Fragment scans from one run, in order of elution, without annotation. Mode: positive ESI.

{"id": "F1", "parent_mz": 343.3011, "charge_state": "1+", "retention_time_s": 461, "MZ": [119.0862,95.0863,109.1019,133.1018,69.0708,107.0863,81.0707,123.1175,71.0500,121.1018], "abundance": [100,60,58,42,39,38,38,37,36,35]}

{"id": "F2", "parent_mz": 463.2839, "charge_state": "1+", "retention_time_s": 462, "MZ": [355.2251,463.2806,356.2279,63.9951,131.0468,81.0704], "abundance": [100,88,19,17,6,5]}

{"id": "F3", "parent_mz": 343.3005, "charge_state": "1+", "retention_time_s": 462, "MZ": [119.0859,95.0861,109.1016,133.1015,121.1016,107.0860,81.0705,71.0499,69.0706,123.1172], "abundance": [100,67,60,45,44,44,40,37,36,35]}

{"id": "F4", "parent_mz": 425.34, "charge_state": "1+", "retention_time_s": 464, "MZ": [109.1017,95.0861,107.0860,121.1016,69.0706,81.0706,123.1171,147.1171,133.1015,135.1172], "abundance": [100,93,62,55,48,45,42,41,41,37]}

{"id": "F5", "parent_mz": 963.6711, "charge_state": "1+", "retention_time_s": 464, "MZ": [493.3299,433.3086,494.3326,434.3112], "abundance": [100,19,19,3]}

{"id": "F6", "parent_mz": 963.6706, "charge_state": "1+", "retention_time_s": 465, "MZ": [493.3298,494.3327,433.3085,434.3121,495.3354], "abundance": [100,47,20,9,5]}

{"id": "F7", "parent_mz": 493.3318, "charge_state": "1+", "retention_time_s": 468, "MZ": [493.3332,433.3095,434.3134,110.0345,81.0319,475.3215,109.1022,95.0865,82.0036,81.0709], "abundance": [100,45,12,9,4,4,2,2,2,2]}

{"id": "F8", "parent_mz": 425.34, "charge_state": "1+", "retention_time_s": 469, "MZ": [95.0863,109.1019,121.1018,107.0863,123.1175,81.0707,135.1174,133.1018,69.0708,147.1175], "abundance": [100,85,67,62,53,48,41,38,38,33]}

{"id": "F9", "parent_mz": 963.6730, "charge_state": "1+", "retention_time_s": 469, "MZ": [493.3313,433.3097,494.3340,434.3127], "abundance": [100,20,19,3]}

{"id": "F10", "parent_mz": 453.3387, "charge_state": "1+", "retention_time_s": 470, "MZ": [121.1019,109.1019,95.0863,203.1803,107.0863,119.0862,133.1018,135.1173,147.1174,81.0707], "abundance": [100,85,84,71,63,58,41,34,30,26]}

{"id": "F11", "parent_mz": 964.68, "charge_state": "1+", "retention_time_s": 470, "MZ": [493.3312,494.3340,433.3097,434.3130,495.3381], "abundance": [100,46,20,9,7]}

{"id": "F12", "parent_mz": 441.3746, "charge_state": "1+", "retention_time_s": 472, "MZ": [95.0862,109.1018,121.1017,135.1173,81.0707,107.0862,149.1329,69.0707,147.1172,133.1017], "abundance": [100,95,76,64,62,58,58,52,51,46]}

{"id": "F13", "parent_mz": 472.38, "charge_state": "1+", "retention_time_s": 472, "MZ": [95.0863,109.1019,205.1960,123.1175,426.3746,149.1332,121.1018,107.0862,367.3382,161.1332], "abundance": [100,96,92,69,53,52,50,39,39,39]}

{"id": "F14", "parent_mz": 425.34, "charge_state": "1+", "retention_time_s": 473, "MZ": [109.1017,95.0861,69.0707,121.1016,135.1172,107.0861,81.0706,123.1172,161.1329,149.1328], "abundance": [100,90,58,57,54,52,48,46,36,32]}

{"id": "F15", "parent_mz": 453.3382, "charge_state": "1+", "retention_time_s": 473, "MZ": [95.0861,109.1017,121.1016,203.1800,123.1173,107.0861,119.0860,133.1016,161.1328,135.1172], "abundance": [100,85,82,69,62,59,53,49,46,45]}

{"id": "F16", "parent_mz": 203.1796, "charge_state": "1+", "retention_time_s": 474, "MZ": [203.1796,133.1013,147.1169,119.0858,95.0860,161.1326,109.1015,105.0703,107.0859,121.1014], "abundance": [100,60,58,35,31,29,26,23,17,11]}

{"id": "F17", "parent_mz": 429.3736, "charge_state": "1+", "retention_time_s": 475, "MZ": [97.0653,109.0652,69.0706,83.0861,95.0860,81.0705,109.1015,121.1014,107.0859,123.0807], "abundance": [100,98,21,19,18,17,16,13,12,10]}

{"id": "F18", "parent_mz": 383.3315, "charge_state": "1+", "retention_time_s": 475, "MZ": [95.0860,109.1015,81.0704,383.3316,107.0860,121.1014,123.1171,135.1170,69.0705,71.0498], "abundance": [100,95,86,85,80,70,68,59,55,54]}

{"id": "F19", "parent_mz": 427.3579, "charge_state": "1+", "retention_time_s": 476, "MZ": [95.0860,109.1015,109.0651,121.1014,97.0652,107.0858,81.0704,135.1169,147.1169,123.1170], "abundance": [100,86,84,74,70,60,57,50,50,47]}

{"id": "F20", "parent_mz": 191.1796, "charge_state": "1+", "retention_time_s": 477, "MZ": [191.1797,95.0861,121.1015,135.1171,107.0860,109.1016,69.0706,93.0704,149.1327,83.0862], "abundance": [100,61,57,48,30,28,19,16,13,13]}

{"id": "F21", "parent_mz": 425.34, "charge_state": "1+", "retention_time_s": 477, "MZ": [95.0861,109.1016,121.1015,81.0705,107.0860,69.0706,123.1172,135.1171,133.1015,147.1171], "abundance": [100,94,65,61,60,54,52,48,43,36]}

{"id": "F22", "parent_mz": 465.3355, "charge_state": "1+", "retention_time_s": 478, "MZ": [447.3244,123.0420,465.3344,448.3279,95.0863,245.2264,63.9367,81.0706,124.0453], "abundance": [100,81,60,26,7,6,6,4,3]}

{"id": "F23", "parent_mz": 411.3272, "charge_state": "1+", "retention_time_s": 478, "MZ": [121.1016,109.1017,95.0862,107.0861,135.1171,161.1328,69.0706,133.1014,81.0706,203.1801], "abundance": [100,74,53,46,36,28,27,27,27,24]}

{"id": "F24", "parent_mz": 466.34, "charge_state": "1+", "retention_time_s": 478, "MZ": [447.3252,123.0423,448.3288,466.3387,449.3325,95.0863,245.2273,124.0455,81.0707,203.1438], "abundance": [100,97,60,36,8,8,7,7,5,5]}

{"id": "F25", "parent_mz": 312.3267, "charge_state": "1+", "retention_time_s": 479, "MZ": [312.3264,57.0706,102.0918,71.0862,60.0451,116.1073,85.1018,88.0763,69.0706,63.9678], "abundance": [100,17,14,12,10,9,7,4,4,4]}

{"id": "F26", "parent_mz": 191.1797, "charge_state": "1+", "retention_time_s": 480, "MZ": [191.1795,95.0860,121.1014,135.1169,107.0859,109.1015,69.0705,93.0703,149.1325,81.0704], "abundance": [100,64,63,53,35,31,23,17,15,12]}

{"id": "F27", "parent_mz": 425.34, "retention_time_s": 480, "MZ": [109.1017,95.0861,121.1016,81.0706,107.0861,123.1172,135.1172,147.1171,133.1015,149.1328], "abundance": [100,89,71,62,62,54,49,45,39,38]}

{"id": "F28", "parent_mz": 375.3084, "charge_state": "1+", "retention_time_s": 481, "MZ": [69.0711,249.1657,250.1729,375.3076,251.1807,83.0867,157.1025,209.1342,223.1497,57.0711], "abundance": [100,57,44,39,30,23,19,17,17,16]}

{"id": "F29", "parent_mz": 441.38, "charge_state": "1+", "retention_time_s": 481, "MZ": [95.0867,109.1023,121.1023,81.0710,135.1180,107.0867,149.1337,147.1179,133.1023,119.0866], "abundance": [100,74,71,67,65,60,53,52,50,49]}

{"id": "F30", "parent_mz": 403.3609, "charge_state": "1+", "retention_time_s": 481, "MZ": [95.0867,109.1023,149.1337,121.1024,111.0816,135.1180,107.0867,81.0710,123.1180,93.0711], "abundance": [100,86,65,63,61,58,56,55,51,40]}

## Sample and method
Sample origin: Euphorbiaceae
Mass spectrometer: Q-Exactive Plus
Preparation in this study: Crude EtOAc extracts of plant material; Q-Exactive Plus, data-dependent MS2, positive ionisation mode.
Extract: ethyl acetate
Setting: New Caledonia
Material: plant crude extract
Method: Q-Exactive Plus, ddMS2, positive mode
Dataset: New Caledonian Euphorbiaceae part1
